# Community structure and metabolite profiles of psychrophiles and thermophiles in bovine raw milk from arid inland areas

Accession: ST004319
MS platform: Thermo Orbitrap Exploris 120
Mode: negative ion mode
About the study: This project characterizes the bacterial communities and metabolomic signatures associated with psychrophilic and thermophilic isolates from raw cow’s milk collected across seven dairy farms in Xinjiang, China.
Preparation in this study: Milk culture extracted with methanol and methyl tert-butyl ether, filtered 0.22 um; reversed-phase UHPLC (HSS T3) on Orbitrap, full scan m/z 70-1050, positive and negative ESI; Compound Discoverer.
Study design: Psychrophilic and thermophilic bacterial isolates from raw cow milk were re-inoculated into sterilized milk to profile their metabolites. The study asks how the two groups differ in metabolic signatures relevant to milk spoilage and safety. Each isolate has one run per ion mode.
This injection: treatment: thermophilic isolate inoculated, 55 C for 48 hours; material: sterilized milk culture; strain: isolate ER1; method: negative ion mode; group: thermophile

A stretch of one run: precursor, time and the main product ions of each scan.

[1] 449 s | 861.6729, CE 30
mz,I
96.9603,9
114.9356,9
116.9288,100
117.9293,15
136.8781,6
150.1053,6
152.9963,14
172.9563,7
225.0074,13
241.0127,28
279.2326,22
281.2497,13
283.2656,37
284.2676,9
287.8604,7
309.2823,12
419.2495,8
800.6737,13
801.6757,14

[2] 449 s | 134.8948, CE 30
mz,I
102.9294,1
134.8949,100

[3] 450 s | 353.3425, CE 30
mz,I
126.8783,1
353.3431,100

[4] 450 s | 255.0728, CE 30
mz,I
51.0213,100
192.0751,87

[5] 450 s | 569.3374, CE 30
mz,I
391.2344,100
392.2365,12
505.3218,3
523.3322,5

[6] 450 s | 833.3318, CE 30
mz,I
99.9259,5
114.9346,3
116.9288,100
117.9289,7
168.0440,4
255.2337,3
279.2322,4
281.2489,42
282.2519,7
283.2647,17
284.2681,2
655.5527,2
772.6460,9
773.6429,3

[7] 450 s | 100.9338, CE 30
mz,I
73.0297,1
100.9338,100

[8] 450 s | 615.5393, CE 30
mz,I
283.2646,100
284.2685,8
570.5117,4

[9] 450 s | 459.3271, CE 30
mz,I
123.1549,100
187.0288,95
240.7333,98
308.7294,91

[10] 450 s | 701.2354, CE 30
mz,I
114.8871,98
228.0655,93
507.9268,100
681.1040,94
